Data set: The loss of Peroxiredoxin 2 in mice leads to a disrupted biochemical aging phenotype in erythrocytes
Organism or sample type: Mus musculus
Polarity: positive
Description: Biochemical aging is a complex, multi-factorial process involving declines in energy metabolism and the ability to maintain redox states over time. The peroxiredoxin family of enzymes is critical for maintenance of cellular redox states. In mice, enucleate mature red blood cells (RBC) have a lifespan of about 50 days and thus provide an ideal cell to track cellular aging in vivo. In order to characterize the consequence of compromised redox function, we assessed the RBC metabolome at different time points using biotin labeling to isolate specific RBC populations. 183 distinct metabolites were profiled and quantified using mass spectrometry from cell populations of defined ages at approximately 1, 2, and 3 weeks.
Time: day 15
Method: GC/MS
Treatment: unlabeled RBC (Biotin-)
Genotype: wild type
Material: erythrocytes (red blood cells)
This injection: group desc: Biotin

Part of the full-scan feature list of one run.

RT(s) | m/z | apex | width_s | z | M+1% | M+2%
240 | 149.1 | 9.0e4 | 4 | - | - | -
242 | 95.8 | 9.5e4 | 2 | - | - | -
243 | 283.2 | 7.1e4 | 3 | - | - | -
243 | 248.0 | 1.6e5 | 1 | 1 | 27 | -
244 | 71.1 | 2.6e5 | 2 | - | - | -
244 | 52.2 | 6.7e4 | 1 | - | - | -
245 | 224.1 | 2.1e5 | 1 | 1 | 27 | -
245 | 316.2 | 1.7e5 | 1 | 1 | 26 | 13
245 | 57.1 | 1.5e5 | 1 | - | - | -
245 | 137.2 | 1.3e5 | 1 | - | - | -
245 | 260.6 | 1.2e5 | 2 | - | - | -
245 | 157.2 | 1.2e5 | 1 | - | - | -
245 | 66.0 | 1.2e5 | 2 | - | - | -
245 | 143.3 | 1.1e5 | 2 | - | - | -
245 | 63.0 | 1.0e5 | 2 | - | - | -
245 | 133.9 | 1.0e5 | 2 | - | - | -
245 | 130.6 | 9.8e4 | 3 | - | - | -
245 | 177.2 | 8.7e4 | 1 | - | - | -
245 | 55.0 | 8.4e4 | 2 | - | - | -
245 | 220.3 | 8.0e4 | 1 | - | - | -
245 | 246.2 | 7.4e4 | 1 | - | - | -
245 | 190.1 | 7.1e4 | 3 | - | - | -
245 | 250.2 | 7.1e4 | 1 | - | - | -
245 | 171.2 | 6.9e4 | 1 | - | - | -
245 | 172.3 | 6.7e4 | 1 | - | - | -
245 | 162.0 | 6.4e4 | 2 | - | - | -
245 | 58.1 | 2.1e5 | 2 | - | - | -
245 | 144.2 | 1.9e5 | 1 | - | - | -
245 | 70.1 | 1.9e5 | 2 | - | - | -
245 | 265.1 | 1.8e5 | 2 | - | - | -
245 | 189.2 | 1.7e5 | 1 | - | - | -
245 | 119.1 | 1.7e5 | 1 | - | - | -
245 | 178.1 | 1.6e5 | 1 | - | - | -
245 | 205.2 | 1.5e5 | 1 | - | - | -
245 | 86.0 | 1.3e5 | 1 | - | - | -
245 | 87.0 | 1.3e5 | 1 | - | - | -
245 | 99.1 | 1.2e5 | 2 | - | - | -
245 | 103.0 | 1.1e5 | 1 | - | - | -
245 | 194.1 | 9.9e4 | 1 | - | - | -
245 | 121.0 | 8.3e4 | 1 | - | - | -
245 | 105.1 | 8.0e4 | 1 | - | - | -
245 | 66.2 | 7.8e4 | 3 | - | - | -
245 | 155.2 | 7.0e4 | 1 | - | - | -
245 | 104.1 | 6.5e4 | 1 | - | - | -
245 | 113.1 | 6.3e4 | 1 | - | - | -
245 | 122.1 | 5.9e4 | 1 | - | - | -
245 | 187.3 | 8.0e4 | 2 | - | - | -
245 | 196.3 | 7.1e4 | 2 | - | - | -
245 | 142.8 | 6.9e4 | 2 | - | - | -
245 | 129.1 | 6.5e4 | 2 | - | - | -
245 | 85.1 | 5.9e4 | 3 | - | - | -
245 | 206.2 | 1.1e5 | 2 | - | - | -
246 | 189.0 | 7.8e4 | 2 | - | - | -
247 | 120.0 | 1.3e5 | 1 | - | - | -
247 | 96.0 | 8.9e4 | 4 | - | - | -
247 | 55.1 | 8.3e4 | 2 | - | - | -
247 | 110.1 | 6.9e4 | 1 | 1 | 10 | -
247 | 93.1 | 6.5e4 | 3 | - | - | -
247 | 56.1 | 1.2e5 | 2 | - | - | -
247 | 125.1 | 1.2e5 | 1 | - | - | -
247 | 81.0 | 6.0e4 | 1 | - | - | -
247 | 101.9 | 1.1e5 | 1 | - | - | -
247 | 170.0 | 8.2e4 | 5 | - | - | -
247 | 55.2 | 8.0e4 | 2 | - | - | -
247 | 57.1 | 7.8e4 | 1 | - | - | -
248 | 145.7 | 7.4e4 | 2 | - | - | -
248 | 115.1 | 5.8e4 | 2 | - | - | -
249 | 295.2 | 1.4e5 | 1 | 1 | 32 | -
249 | 206.3 | 1.0e5 | 3 | - | - | -
249 | 205.7 | 9.3e4 | 2 | - | - | -
250 | 193.1 | 1.4e5 | 2 | - | - | -
250 | 119.4 | 9.5e4 | 2 | - | - | -
250 | 205.2 | 5.8e4 | 1 | - | - | -
250 | 120.1 | 1.0e5 | 4 | - | - | -
251 | 71.3 | 1.0e5 | 1 | - | - | -
252 | 318.1 | 1.6e5 | 1 | 1 | 31 | -
252 | 225.2 | 1.4e5 | 2 | 1 | 20 | 20
252 | 221.2 | 8.4e4 | 2 | - | - | -
252 | 283.0 | 5.9e4 | 1 | - | - | -
252 | 206.3 | 1.8e5 | 2 | - | - | -
253 | 56.1 | 7.7e4 | 3 | - | - | -
253 | 115.5 | 6.0e4 | 1 | - | - | -
253 | 146.6 | 1.9e5 | 1 | - | - | -
253 | 114.9 | 1.8e5 | 1 | - | - | -
253 | 174.2 | 1.3e5 | 1 | 1 | 21 | -
253 | 85.2 | 1.2e5 | 1 | - | - | -
253 | 100.0 | 1.1e5 | 3 | - | - | -
253 | 130.0 | 6.1e4 | 1 | - | - | -
253 | 151.1 | 6.1e4 | 2 | - | - | -
253 | 58.1 | 1.6e5 | 2 | - | - | -
253 | 84.2 | 1.2e5 | 1 | - | - | -
253 | 57.2 | 8.0e4 | 1 | - | - | -
253 | 229.1 | 7.8e4 | 1 | - | - | -
253 | 173.0 | 7.0e4 | 2 | - | - | -
253 | 78.1 | 8.2e4 | 2 | - | - | -
254 | 172.1 | 9.3e4 | 1 | - | - | -
254 | 96.0 | 9.2e4 | 3 | - | - | -
254 | 282.2 | 6.7e4 | 3 | - | - | -
254 | 187.3 | 6.9e4 | 3 | - | - | -
254 | 117.1 | 6.9e4 | 1 | - | - | -
255 | 146.1 | 8.2e4 | 3 | - | - | -
255 | 187.7 | 1.2e5 | 2 | - | - | -
255 | 191.5 | 7.3e4 | 2 | - | - | -
257 | 149.1 | 6.9e4 | 6 | - | - | -
258 | 57.1 | 2.5e5 | 1 | - | - | -
258 | 58.7 | 1.0e5 | 2 | - | - | -
258 | 115.6 | 6.1e4 | 1 | - | - | -
259 | 295.2 | 1.9e5 | 1 | 1 | 20 | -
259 | 206.2 | 1.3e5 | 2 | - | - | -
259 | 209.1 | 1.3e5 | 2 | 1 | 23 | -
259 | 205.1 | 6.3e4 | 1 | - | - | -
259 | 279.1 | 7.1e4 | 1 | - | - | -
259 | 70.8 | 6.4e4 | 2 | - | - | -
259 | 171.1 | 7.4e4 | 1 | - | - | -
260 | 128.1 | 8.2e4 | 2 | - | - | -
260 | 172.6 | 6.3e4 | 1 | - | - | -
260 | 156.1 | 5.9e4 | 1 | - | - | -
260 | 129.2 | 2.2e5 | 1 | - | - | -
260 | 70.0 | 2.0e5 | 2 | - | - | -
260 | 56.1 | 1.9e5 | 1 | - | - | -
260 | 173.2 | 1.9e5 | 2 | - | - | -
260 | 99.3 | 6.4e4 | 2 | - | - | -
260 | 86.2 | 1.3e5 | 1 | - | - | -
260 | 172.2 | 9.2e4 | 2 | - | - | -
260 | 79.3 | 5.9e4 | 1 | - | - | -
261 | 150.9 | 6.0e4 | 4 | - | - | -
261 | 151.2 | 1.4e5 | 2 | - | - | -
261 | 71.0 | 2.8e5 | 1 | - | - | -
261 | 102.1 | 2.5e5 | 1 | - | - | -
261 | 128.5 | 1.1e5 | 2 | - | - | -
261 | 170.3 | 5.8e4 | 2 | - | - | -
262 | 101.1 | 2.7e5 | 1 | - | - | -
262 | 57.1 | 2.7e5 | 1 | - | - | -
262 | 132.0 | 2.4e5 | 1 | - | - | -
262 | 144.3 | 2.3e5 | 1 | - | - | -
262 | 52.0 | 1.8e5 | 1 | - | - | -
262 | 103.1 | 1.8e5 | 1 | - | - | -
262 | 60.2 | 1.7e5 | 2 | - | - | -
262 | 203.2 | 1.3e5 | 1 | - | - | -
262 | 120.1 | 1.2e5 | 2 | - | - | -
262 | 105.0 | 1.1e5 | 1 | 1 | 11 | -
262 | 100.4 | 1.0e5 | 2 | - | - | -
262 | 143.2 | 1.0e5 | 2 | - | - | -
262 | 53.0 | 7.3e4 | 1 | - | - | -
262 | 54.4 | 6.8e4 | 1 | - | - | -
262 | 188.7 | 2.3e5 | 2 | - | - | -
262 | 52.2 | 1.8e5 | 1 | - | - | -
262 | 144.0 | 1.8e5 | 1 | - | - | -
262 | 175.1 | 1.7e5 | 1 | - | - | -
262 | 65.2 | 1.7e5 | 2 | - | - | -
262 | 51.2 | 1.2e5 | 1 | - | - | -
262 | 281.3 | 7.8e4 | 4 | - | - | -
262 | 142.7 | 7.2e4 | 2 | - | - | -
262 | 85.1 | 6.2e4 | 4 | - | - | -
263 | 192.7 | 8.2e4 | 2 | - | - | -
263 | 96.0 | 8.6e4 | 3 | - | - | -
263 | 70.0 | 6.9e4 | 1 | - | - | -
264 | 282.3 | 7.9e4 | 2 | - | - | -
264 | 282.0 | 5.9e4 | 4 | - | - | -
264 | 190.1 | 6.6e4 | 2 | - | - | -
265 | 221.8 | 1.5e5 | 2 | - | - | -
266 | 120.0 | 9.8e4 | 3 | - | - | -
266 | 151.1 | 6.6e4 | 2 | - | - | -
266 | 130.5 | 5.9e4 | 1 | - | - | -
266 | 55.2 | 5.7e4 | 2 | - | - | -
267 | 146.0 | 1.1e5 | 4 | - | - | -
267 | 84.1 | 8.5e4 | 1 | - | - | -
267 | 170.1 | 7.7e4 | 2 | - | - | -
268 | 149.1 | 1.2e5 | 4 | - | - | -
268 | 130.9 | 1.1e5 | 5 | - | - | -
268 | 145.3 | 7.0e4 | 4 | - | - | -
268 | 146.5 | 2.3e5 | 2 | - | - | -
268 | 272.1 | 2.2e5 | 1 | 1 | 14 | -
268 | 193.1 | 1.5e5 | 2 | - | - | -
268 | 59.1 | 1.4e5 | 2 | - | - | -
268 | 56.1 | 1.2e5 | 2 | - | - | -
268 | 103.9 | 1.1e5 | 1 | - | - | -
268 | 70.1 | 9.5e4 | 1 | - | - | -
268 | 58.1 | 8.4e4 | 1 | - | - | -
268 | 105.0 | 8.3e4 | 1 | - | - | -
268 | 78.2 | 7.8e4 | 2 | - | - | -
268 | 224.2 | 5.8e4 | 1 | - | - | -
268 | 318.1 | 2.2e5 | 1 | - | - | -
268 | 242.1 | 1.5e5 | 1 | 1 | 29 | 16
268 | 102.5 | 9.6e4 | 2 | - | - | -
268 | 57.2 | 6.8e4 | 2 | - | - | -
268 | 151.3 | 9.8e4 | 2 | - | - | -
268 | 99.9 | 6.9e4 | 3 | - | - | -
268 | 267.2 | 6.8e4 | 2 | - | - | -
270 | 102.1 | 7.8e4 | 2 | - | - | -
270 | 118.0 | 1.2e5 | 1 | - | - | -
270 | 161.2 | 9.5e4 | 2 | - | - | -
270 | 78.0 | 6.2e4 | 1 | - | - | -
270 | 159.0 | 5.8e4 | 1 | - | - | -
270 | 70.2 | 7.3e4 | 1 | - | - | -
270 | 131.2 | 6.0e4 | 4 | - | - | -
271 | 187.3 | 5.9e4 | 2 | - | - | -
272 | 132.9 | 6.1e4 | 3 | - | - | -
272 | 78.0 | 6.1e4 | 2 | - | - | -
273 | 193.1 | 9.3e4 | 1 | - | - | -
274 | 187.8 | 9.7e4 | 1 | - | - | -
274 | 143.2 | 6.6e4 | 1 | - | - | -
274 | 205.5 | 8.2e4 | 4 | - | - | -
275 | 120.1 | 7.7e4 | 5 | - | - | -
275 | 55.1 | 6.7e4 | 2 | - | - | -
276 | 96.1 | 7.3e4 | 8 | - | - | -
276 | 145.5 | 1.2e5 | 2 | - | - | -
276 | 267.1 | 9.2e4 | 2 | - | - | -
276 | 71.3 | 7.7e4 | 2 | - | - | -
276 | 282.2 | 6.3e4 | 1 | - | - | -
276 | 217.1 | 2.6e5 | 1 | - | - | -
276 | 146.3 | 1.9e5 | 2 | - | - | -
276 | 131.0 | 1.1e5 | 2 | - | - | -
277 | 66.1 | 1.7e5 | 2 | - | - | -
277 | 59.1 | 1.3e5 | 1 | - | - | -
277 | 100.1 | 8.2e4 | 4 | - | - | -
277 | 218.1 | 7.5e4 | 1 | - | - | -
277 | 119.8 | 9.8e4 | 1 | - | - | -
277 | 209.1 | 9.5e4 | 3 | - | - | -
277 | 221.2 | 6.9e4 | 4 | - | - | -
278 | 189.1 | 7.1e4 | 4 | - | - | -
278 | 85.9 | 5.9e4 | 1 | - | - | -
278 | 120.1 | 7.6e4 | 2 | - | - | -
279 | 163.1 | 1.0e5 | 2 | - | - | -
279 | 190.1 | 8.2e4 | 2 | - | - | -
279 | 278.3 | 7.9e4 | 1 | - | - | -
281 | 187.6 | 2.0e5 | 2 | - | - | -
281 | 52.8 | 7.9e4 | 1 | - | - | -
282 | 146.4 | 2.0e5 | 2 | - | - | -
282 | 142.1 | 2.0e5 | 1 | - | - | -
282 | 204.2 | 1.3e5 | 2 | - | - | -
282 | 141.4 | 1.2e5 | 1 | - | - | -
282 | 103.1 | 1.1e5 | 1 | - | - | -
282 | 102.0 | 8.9e4 | 1 | - | - | -
282 | 86.5 | 8.0e4 | 1 | - | - | -
282 | 119.3 | 7.1e4 | 1 | - | - | -
282 | 60.0 | 6.9e4 | 1 | - | - | -
282 | 61.0 | 6.1e4 | 2 | - | - | -
282 | 116.1 | 1.9e5 | 1 | - | - | -
282 | 118.1 | 6.1e4 | 1 | - | - | -
283 | 82.9 | 1.3e5 | 1 | - | - | -
283 | 96.9 | 1.0e5 | 2 | - | - | -
283 | 96.0 | 7.9e4 | 2 | - | - | -
284 | 121.0 | 2.5e5 | 1 | - | - | -
284 | 100.1 | 2.4e5 | 2 | - | - | -
284 | 126.1 | 2.1e5 | 2 | - | - | -
284 | 270.2 | 1.9e5 | 1 | - | - | -
284 | 82.4 | 1.3e5 | 2 | - | - | -
284 | 195.2 | 1.2e5 | 1 | - | - | -
284 | 60.2 | 1.1e5 | 1 | - | - | -
284 | 81.2 | 1.0e5 | 1 | - | - | -
284 | 51.2 | 9.9e4 | 1 | - | - | -
284 | 241.0 | 8.5e4 | 1 | - | - | -
284 | 269.2 | 8.4e4 | 1 | - | - | -
284 | 121.9 | 8.1e4 | 1 | - | - | -
284 | 80.7 | 7.6e4 | 2 | - | - | -
284 | 125.3 | 7.1e4 | 1 | - | - | -
284 | 53.1 | 6.8e4 | 1 | - | - | -
284 | 91.3 | 5.9e4 | 2 | - | - | -
284 | 99.1 | 2.8e5 | 1 | - | - | -
284 | 63.0 | 2.6e5 | 2 | - | - | -
284 | 104.1 | 1.5e5 | 1 | - | - | -
284 | 196.0 | 1.5e5 | 1 | - | - | -
284 | 169.2 | 1.5e5 | 1 | - | - | -
284 | 68.0 | 1.4e5 | 2 | - | - | -
284 | 62.1 | 1.3e5 | 1 | - | - | -
284 | 135.1 | 1.2e5 | 1 | - | - | -
284 | 206.3 | 1.1e5 | 5 | - | - | -
284 | 107.1 | 9.9e4 | 1 | - | - | -
284 | 61.1 | 9.6e4 | 1 | - | - | -
284 | 97.3 | 9.5e4 | 1 | - | - | -
284 | 50.4 | 9.3e4 | 1 | - | - | -
284 | 134.3 | 8.7e4 | 1 | - | - | -
284 | 82.2 | 8.2e4 | 1 | - | - | -
284 | 64.0 | 6.8e4 | 1 | - | - | -
284 | 185.2 | 6.6e4 | 1 | - | - | -
284 | 91.1 | 1.1e5 | 2 | - | - | -
284 | 96.3 | 9.4e4 | 1 | - | - | -
284 | 106.1 | 7.7e4 | 1 | - | - | -
284 | 194.2 | 7.1e4 | 2 | - | - | -
284 | 89.0 | 6.9e4 | 3 | - | - | -
284 | 67.1 | 6.2e4 | 2 | - | - | -
284 | 145.1 | 1.3e5 | 2 | - | - | -
285 | 146.3 | 2.7e5 | 1 | - | - | -
285 | 114.7 | 2.6e5 | 2 | - | - | -
285 | 191.1 | 1.6e5 | 3 | - | - | -
285 | 132.5 | 1.5e5 | 2 | - | - | -
285 | 66.2 | 1.4e5 | 2 | - | - | -
285 | 118.6 | 1.3e5 | 3 | - | - | -
285 | 133.2 | 1.3e5 | 1 | - | - | -
285 | 130.9 | 1.1e5 | 1 | - | - | -
285 | 103.1 | 2.3e5 | 1 | - | - | -
285 | 114.1 | 1.8e5 | 2 | - | - | -
285 | 218.2 | 1.3e5 | 1 | 1 | 24 | 20
285 | 94.2 | 9.4e4 | 1 | - | - | -
285 | 93.0 | 8.5e4 | 3 | - | - | -
285 | 102.1 | 7.0e4 | 2 | - | - | -
285 | 189.1 | 8.7e4 | 2 | - | - | -
285 | 282.1 | 6.6e4 | 3 | - | - | -
286 | 169.3 | 8.7e4 | 2 | - | - | -
286 | 96.3 | 2.0e5 | 1 | - | - | -
286 | 68.1 | 1.9e5 | 1 | - | - | -
286 | 102.1 | 9.6e4 | 1 | - | - | -
286 | 124.2 | 6.0e4 | 1 | - | - | -
287 | 95.9 | 1.3e5 | 2 | - | - | -
287 | 282.2 | 6.0e4 | 4 | - | - | -
288 | 59.3 | 9.4e4 | 2 | - | - | -
288 | 133.4 | 6.8e4 | 2 | - | - | -
288 | 283.1 | 6.1e4 | 3 | - | - | -
288 | 52.1 | 5.9e4 | 1 | - | - | -
289 | 68.8 | 8.7e4 | 3 | - | - | -
289 | 71.5 | 7.1e4 | 2 | - | - | -
289 | 84.0 | 6.9e4 | 3 | - | - | -
289 | 281.2 | 1.5e5 | 3 | - | - | -
290 | 86.2 | 8.5e4 | 2 | - | - | -
290 | 206.5 | 1.5e5 | 5 | - | - | -
291 | 205.9 | 8.9e4 | 2 | - | - | -
291 | 80.0 | 1.0e5 | 2 | - | - | -
291 | 88.7 | 9.6e4 | 1 | - | - | -
291 | 89.4 | 5.8e4 | 2 | - | - | -
291 | 91.1 | 2.6e5 | 1 | 1 | 9 | 18
291 | 70.1 | 2.5e5 | 1 | - | - | -
291 | 61.1 | 2.1e5 | 1 | - | - | -
291 | 76.1 | 1.8e5 | 3 | - | - | -
291 | 57.1 | 1.5e5 | 2 | - | - | -
291 | 58.2 | 1.4e5 | 1 | - | - | -
291 | 79.0 | 1.0e5 | 1 | - | - | -
291 | 66.2 | 1.0e5 | 1 | - | - | -
291 | 133.3 | 9.0e4 | 4 | - | - | -
291 | 71.0 | 9.0e4 | 4 | - | - | -
291 | 65.6 | 7.5e4 | 2 | - | - | -
291 | 78.0 | 7.1e4 | 2 | - | - | -
291 | 89.0 | 1.8e5 | 2 | - | - | -
291 | 107.1 | 1.2e5 | 2 | - | - | -
291 | 53.2 | 1.1e5 | 1 | - | - | -
292 | 154.2 | 2.0e5 | 1 | 1 | 13 | 9
292 | 193.3 | 6.0e4 | 3 | - | - | -
292 | 169.2 | 6.7e4 | 1 | - | - | -
292 | 115.9 | 5.8e4 | 1 | - | - | -
293 | 193.0 | 9.5e4 | 1 | - | - | -
293 | 202.8 | 6.6e4 | 1 | - | - | -
293 | 142.2 | 2.0e5 | 2 | - | - | -
293 | 203.3 | 1.7e5 | 1 | - | - | -
293 | 141.6 | 1.2e5 | 2 | - | - | -
293 | 120.0 | 8.4e4 | 2 | - | - | -
293 | 160.2 | 8.0e4 | 2 | - | - | -
293 | 187.2 | 7.8e4 | 2 | - | - | -
293 | 56.1 | 2.5e5 | 1 | - | - | -
293 | 59.1 | 2.1e5 | 1 | - | - | -
293 | 189.3 | 1.6e5 | 1 | - | - | -
293 | 116.2 | 9.0e4 | 2 | - | - | -
295 | 146.3 | 1.9e5 | 2 | - | - | -
295 | 206.3 | 1.0e5 | 1 | - | - | -
295 | 193.3 | 9.2e4 | 1 | - | - | -
295 | 144.8 | 7.0e4 | 2 | - | - | -
295 | 176.1 | 2.4e5 | 1 | - | - | -
295 | 59.1 | 2.3e5 | 1 | - | - | -
295 | 71.5 | 1.9e5 | 2 | - | - | -
295 | 86.2 | 1.7e5 | 1 | - | - | -
295 | 145.8 | 1.6e5 | 2 | - | - | -
295 | 131.0 | 1.2e5 | 2 | - | - | -
295 | 145.1 | 1.2e5 | 2 | - | - | -
295 | 133.0 | 1.1e5 | 2 | - | - | -
295 | 100.1 | 1.1e5 | 3 | - | - | -
295 | 209.1 | 9.9e4 | 2 | - | - | -
295 | 117.1 | 9.5e4 | 1 | - | - | -
295 | 177.2 | 7.6e4 | 1 | - | - | -
295 | 99.4 | 6.9e4 | 2 | - | - | -
295 | 132.0 | 6.8e4 | 2 | - | - | -
295 | 79.8 | 6.5e4 | 2 | - | - | -
295 | 130.2 | 6.1e4 | 2 | - | - | -
295 | 104.9 | 6.1e4 | 1 | - | - | -
295 | 66.1 | 2.0e5 | 1 | - | - | -
295 | 101.0 | 1.9e5 | 2 | - | - | -
295 | 280.6 | 9.9e4 | 2 | - | - | -
295 | 203.5 | 7.9e4 | 2 | - | - | -
296 | 355.1 | 8.4e4 | 2 | - | - | -
296 | 81.0 | 6.9e4 | 2 | - | - | -
296 | 95.6 | 5.9e4 | 2 | - | - | -
296 | 133.3 | 6.6e4 | 2 | - | - | -
296 | 132.5 | 6.8e4 | 1 | - | - | -
298 | 280.7 | 7.0e4 | 2 | - | - | -
298 | 242.2 | 5.8e4 | 1 | - | - | -
298 | 265.3 | 5.8e4 | 3 | - | - | -
299 | 170.1 | 6.8e4 | 2 | - | - | -
300 | 133.1 | 7.9e4 | 3 | - | - | -
300 | 70.9 | 6.0e4 | 2 | - | - | -
301 | 174.2 | 2.7e5 | 1 | - | - | -
301 | 72.0 | 2.2e5 | 2 | - | - | -
301 | 59.1 | 1.5e5 | 2 | - | - | -
301 | 131.0 | 1.5e5 | 1 | - | - | -
301 | 58.1 | 1.3e5 | 1 | - | - | -
301 | 187.3 | 1.1e5 | 3 | - | - | -
301 | 129.2 | 8.9e4 | 1 | - | - | -
301 | 175.2 | 8.3e4 | 1 | - | - | -
301 | 85.8 | 6.0e4 | 1 | - | - | -
301 | 144.2 | 1.6e5 | 1 | - | - | -
301 | 56.1 | 1.2e5 | 1 | - | - | -
301 | 117.1 | 8.0e4 | 2 | - | - | -
301 | 70.1 | 7.4e4 | 1 | - | - | -
